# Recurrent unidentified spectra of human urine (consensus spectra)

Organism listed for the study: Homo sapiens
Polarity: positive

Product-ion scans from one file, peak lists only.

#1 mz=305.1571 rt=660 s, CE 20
305.1573/100

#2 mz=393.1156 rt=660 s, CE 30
86.0958/2, 98.0960/6, 110.0709/7, 114.0656/2, 136.0866/8, 145.0167/1, 163.0274/6, 164.0813/2, 164.1177/3, 177.0430/2, 185.0481/1, 203.0587/3, 211.0275/2, 216.0879/3, 216.1014/3, 217.0834/2, 217.1219/1, 218.0807/1, 220.1078/41, 221.0694/3, 229.0381/4, 233.0693/4, 235.1551/34, 247.0851/6, 251.1363/1, 255.0400/1, 263.1501/5, 265.0959/1, 269.1604/1, 281.1606/2, 291.1112/3, 295.1763/8, 300.1089/3, 335.1005/24, 336.1050/2, 393.1150/100

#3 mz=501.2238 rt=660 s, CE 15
325.1913/1, 441.1430/1, 460.1150/2, 501.2234/100

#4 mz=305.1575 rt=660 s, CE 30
305.1574/100

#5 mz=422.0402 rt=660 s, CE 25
130.0655/3, 144.0448/23, 144.9810/3, 158.9969/6, 186.9916/12, 193.1226/9, 211.1332/8, 214.9866/3, 218.0130/11, 232.9971/16, 236.0235/34, 244.0286/3, 246.1126/18, 251.0082/6, 254.0339/9, 260.0235/56, 260.9919/6, 264.0188/3, 264.0572/9, 276.0448/7, 278.0341/67, 282.0671/3, 283.1086/3, 288.0185/69, 292.0397/8, 296.0445/6, 301.1188/23, 306.0292/93, 306.0677/3, 314.0345/10, 316.0135/64, 317.1386/3, 324.0400/13, 334.0240/100, 352.0346/6, 394.0448/5

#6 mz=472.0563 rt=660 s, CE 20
135.0428/16, 192.0645/5, 237.0074/15, 249.0314/3, 255.0180/9, 282.0051/5, 313.0392/3, 327.0546/24, 328.0566/3, 331.0495/4, 342.0654/11, 345.0654/15, 346.0615/4, 354.0654/5, 356.0812/32, 357.0846/4, 360.0763/3, 370.0605/100, 371.0438/9, 371.0643/12, 372.0763/5, 373.0592/3, 374.0918/7, 383.0673/18, 384.0755/51, 385.0838/87, 388.0711/80, 389.0541/27, 390.0581/4, 400.0712/25, 401.0764/7, 402.0864/5, 403.0944/6, 418.0819/17, 427.0583/7, 428.0651/4

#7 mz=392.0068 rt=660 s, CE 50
70.0651/2, 116.0495/2, 130.0651/5, 144.0445/100, 145.0476/2, 149.0234/4, 189.9948/5, 208.0063/2, 215.9743/6, 216.1018/3, 216.1383/3, 217.9899/2, 233.9850/7, 251.9957/6, 257.9850/7, 269.9851/6, 285.9800/3

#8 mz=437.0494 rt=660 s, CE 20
238.0012/12, 256.0116/7, 276.0168/23, 280.0117/100, 290.0339/4, 292.0119/24, 294.0277/9, 298.0220/9, 304.0121/3, 305.9914/10, 308.0066/30, 308.0444/6, 310.0224/17, 316.0117/17, 320.0067/5, 322.0228/5, 326.0172/6, 334.0228/6, 336.0020/4, 336.0393/15, 338.0176/6, 396.0239/21, 396.0618/4, 414.0339/11

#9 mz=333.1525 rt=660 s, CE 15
130.0654/1, 333.1523/100

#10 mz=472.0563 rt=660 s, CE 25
135.0427/43, 148.0744/14, 218.0127/7, 237.0073/34, 238.0154/14, 249.0311/12, 255.0179/22, 313.0388/12, 326.0706/15, 327.0545/67, 328.0559/10, 330.0418/10, 331.0494/25, 341.0340/7, 342.0655/44, 345.0653/60, 346.0603/19, 354.0655/13, 356.0811/52, 357.0845/7, 360.0757/9, 370.0605/88, 371.0424/9, 371.0658/10, 374.0920/11, 383.0679/40, 384.0744/34, 385.0839/100, 387.0625/8, 388.0711/54, 389.0531/23, 400.0712/16, 401.0782/18, 402.0855/7, 403.0947/17, 418.0820/21

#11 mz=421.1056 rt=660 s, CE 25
223.0633/1, 244.0961/1, 245.0417/2, 245.0787/1, 246.1118/1, 246.1480/1, 421.1055/100

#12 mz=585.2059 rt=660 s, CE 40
163.0277/3, 189.0439/8, 207.0543/9, 233.0700/58, 251.0805/12, 259.0856/16, 277.0962/41, 303.1119/10, 321.1227/22, 347.1381/2, 365.1487/38, 409.1759/100, 585.2077/2

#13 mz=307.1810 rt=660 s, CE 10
184.0759/2, 289.0634/1, 307.1809/100

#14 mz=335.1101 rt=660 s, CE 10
149.0227/1, 255.0786/1, 266.0335/1, 284.0444/1, 294.0290/1, 335.1100/100

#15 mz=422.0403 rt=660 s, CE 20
144.0444/5, 175.1119/2, 193.1229/11, 211.1332/8, 229.1436/3, 232.9976/7, 236.0233/2, 246.0460/3, 246.0756/4, 246.1127/14, 251.0077/4, 254.0340/3, 278.0340/29, 279.0029/7, 282.0668/3, 283.1080/3, 296.0447/8, 301.0508/2, 301.1187/17, 306.0292/23, 314.0340/5, 316.0136/7, 317.1380/3, 324.0398/20, 334.0240/100, 352.0346/23, 357.0401/4, 376.0349/6, 394.0453/18, 404.1281/4

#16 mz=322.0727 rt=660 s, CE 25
85.0288/6, 121.0284/1, 157.9751/2, 158.0252/5, 159.0417/1, 167.0003/2, 174.0557/1, 175.9855/1, 177.0551/1, 178.2278/1, 202.0163/1, 204.0308/12, 223.0058/1, 232.0272/3, 234.0078/1, 236.0217/1, 242.0797/1, 248.0220/2, 250.0376/1, 252.0184/2, 253.0217/2, 255.0303/2, 260.0601/2, 263.0562/2, 264.0188/1, 264.9187/1, 270.0297/1, 278.0331/2, 280.0273/3, 281.0698/1, 293.9445/1, 297.0541/1, 299.0409/1, 299.0623/1, 299.0806/2, 322.0727/100

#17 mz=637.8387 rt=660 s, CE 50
55.0536/5, 60.0439/46, 70.0647/24, 72.0803/100, 84.0439/9, 86.0959/59, 87.0546/5, 101.0704/9, 112.0865/13, 113.0703/4, 115.0861/9, 117.0654/21, 133.0603/25, 141.1019/15, 145.0603/43, 159.1124/28, 167.0446/4, 185.1642/10, 186.0869/11, 187.0708/7, 199.0707/5, 204.0975/7, 211.1548/6, 214.0818/63, 216.0973/5, 227.0661/8, 227.1133/19, 229.1177/6, 232.0924/28, 244.0924/22, 285.1553/9, 313.1507/5, 326.1826/4, 338.1457/8, 355.1722/5, 372.1992/5

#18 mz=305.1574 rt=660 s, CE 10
305.1573/100

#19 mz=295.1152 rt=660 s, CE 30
150.0775/100

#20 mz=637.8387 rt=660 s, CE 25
60.0437/9, 72.0803/53, 86.0959/57, 87.0545/5, 133.0602/71, 141.1016/6, 145.0601/15, 159.1123/16, 185.1645/15, 187.0708/5, 187.1073/9, 204.0975/8, 213.1593/13, 214.0818/46, 226.1183/5, 229.1178/9, 232.0922/70, 233.0960/5, 246.1444/40, 268.1290/7, 285.1553/39, 295.1395/4, 303.1657/36, 313.1502/100, 314.1534/12, 331.1609/65, 332.1636/7, 345.2126/5, 399.2226/5, 416.2497/14, 426.2346/9, 444.2436/11, 465.7359/9, 501.3140/6, 515.2690/5, 588.3464/7

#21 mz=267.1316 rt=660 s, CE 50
55.0537/51, 55.9339/35, 56.9643/100, 58.0646/17, 67.0538/20, 72.9367/27, 79.0538/19, 81.0695/31, 84.0440/13, 84.9593/32, 90.9473/54, 91.0539/20, 93.0694/13, 108.9578/13, 117.0569/54, 124.0067/12, 126.9837/17, 134.9888/13, 136.0615/18, 138.9837/22, 140.9994/50, 142.0172/71, 143.0727/16, 151.0475/35, 151.9915/19, 152.9994/30, 154.9787/12, 155.0150/18, 159.0100/15, 160.0279/39, 174.9003/26, 180.9944/25, 183.0102/17, 192.9110/77, 200.0860/13, 210.9216/35

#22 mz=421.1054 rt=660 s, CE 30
85.0275/1, 185.0479/1, 229.0376/1, 245.0786/1, 246.0753/1, 275.0476/3, 319.0738/3, 323.1074/1, 363.1004/1, 421.1055/100

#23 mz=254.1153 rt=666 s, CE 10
254.0488/1, 254.1010/13, 254.1151/100, 254.1734/1

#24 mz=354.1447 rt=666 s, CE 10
103.0375/1, 179.0690/1, 235.1169/1, 279.1435/1, 309.1541/2, 354.1447/100

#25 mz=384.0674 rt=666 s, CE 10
86.0963/1, 122.9505/1, 164.0705/1, 180.0767/2, 196.1016/1, 208.0969/1, 208.1330/1, 217.9305/1, 233.0076/1, 263.0403/1, 275.0187/1, 275.9800/3, 276.0229/1, 289.8514/1, 298.3599/1, 328.0301/1, 334.0637/1, 343.0131/1, 345.8766/1, 356.0244/4, 369.6649/1, 373.1192/1, 384.0668/100

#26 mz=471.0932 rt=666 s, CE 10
54.0624/2, 68.8818/3, 156.1964/4, 178.8099/2, 220.0681/3, 235.7809/4, 243.0859/2, 307.3483/3, 428.7862/3, 430.0311/8, 430.0652/5, 448.0771/18, 466.0858/4, 471.0937/100

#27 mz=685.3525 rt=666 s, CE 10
325.1916/100

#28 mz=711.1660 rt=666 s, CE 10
178.2239/3, 360.0695/100, 374.0863/8, 442.3764/2, 492.4756/2, 625.2487/2

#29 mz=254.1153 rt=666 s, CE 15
254.1152/100, 254.1735/1

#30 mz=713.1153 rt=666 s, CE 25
70.0652/3, 130.0652/4, 144.0444/8, 162.0552/3, 184.0372/7, 185.0406/3, 186.9915/3, 200.0033/4, 214.9864/16, 232.9967/12, 260.0235/23, 275.0083/16, 278.0343/21, 288.0180/22, 296.0221/4, 302.0335/4, 303.0030/10, 306.0289/26, 310.1762/4, 314.0341/6, 316.0133/100, 318.9976/3, 330.9979/35, 334.0239/100, 334.0471/4, 348.0400/4, 349.0079/10, 352.0347/5, 360.0688/4, 361.0503/5, 361.0733/4, 376.0342/35, 379.0612/11, 391.0197/12, 394.0456/24, 397.0703/4

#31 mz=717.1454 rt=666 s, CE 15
56.9659/4, 74.0870/5, 75.9864/6, 76.8846/3, 92.8882/5, 96.9758/4, 113.9023/6, 117.8358/5, 130.0654/8, 140.0502/4, 202.8568/5, 206.9001/6, 296.3524/6, 332.6707/6, 336.0392/13, 345.0906/6, 348.3566/8, 357.2864/7, 378.0490/40, 391.0883/6, 396.0597/26, 414.0701/8, 431.5131/6, 438.0702/9, 448.8675/6, 454.8408/6, 464.0485/7, 541.1115/100, 554.0801/30, 559.1226/29, 572.0945/8, 611.5989/6, 650.4727/6, 717.1467/33

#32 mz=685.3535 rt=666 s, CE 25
103.9891/2, 231.7496/2, 325.1917/100, 352.7725/2, 424.4646/3

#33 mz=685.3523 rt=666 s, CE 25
325.1917/100

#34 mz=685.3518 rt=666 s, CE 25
135.0205/4, 144.0444/5, 165.1762/3, 173.1270/3, 178.2273/9, 201.8656/2, 205.7759/3, 232.2243/4, 232.8688/4, 247.1203/2, 270.9702/4, 325.1919/100, 431.9816/4, 443.7530/4, 488.1503/5, 525.0550/5, 567.4789/5, 667.9468/4

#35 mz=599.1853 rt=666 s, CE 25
423.1549/100

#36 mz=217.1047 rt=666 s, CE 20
217.1050/100

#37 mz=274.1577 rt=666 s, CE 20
105.0703/11, 127.9645/3, 148.9746/4, 157.9747/14, 169.9752/3, 170.9592/4, 176.9696/24, 181.0886/4, 185.9701/12, 186.9685/5, 187.0028/3, 194.9116/4, 195.9097/4, 196.1125/100, 204.9646/36, 205.9630/5, 214.9181/9, 223.9047/14, 224.9222/7, 232.9285/21, 233.0115/3, 233.0704/4, 233.8880/5, 241.9153/8, 250.9013/9, 250.9390/7, 250.9707/16, 251.0230/3, 251.8853/3, 251.8989/21, 252.0186/6, 268.9131/4, 269.0338/4, 269.9099/9, 270.0298/4, 274.1594/100

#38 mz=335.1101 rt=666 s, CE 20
122.0956/1, 149.0227/3, 236.9719/3, 254.0715/1, 255.0788/8, 273.0894/4, 335.1099/100

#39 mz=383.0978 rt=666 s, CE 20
50.0558/3, 57.9635/3, 86.0966/2, 136.0482/3, 141.0177/4, 146.0502/3, 161.0596/4, 164.0364/3, 164.0703/4, 187.0031/3, 189.0543/3, 189.0906/3, 205.0136/3, 207.0652/100, 207.0999/19, 207.1127/5, 207.1491/3, 208.0605/6, 214.9983/4, 229.0383/8, 233.0080/4, 249.0210/4, 285.1013/6, 295.3164/3, 301.6826/3, 308.2076/3, 325.3781/4, 329.0306/3, 360.8261/4, 370.0861/3, 383.0985/38

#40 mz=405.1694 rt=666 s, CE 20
97.0684/1, 214.9178/3, 232.9285/5, 232.9974/2, 300.1402/2, 324.9731/2, 341.0556/3, 372.3555/2, 405.1699/100
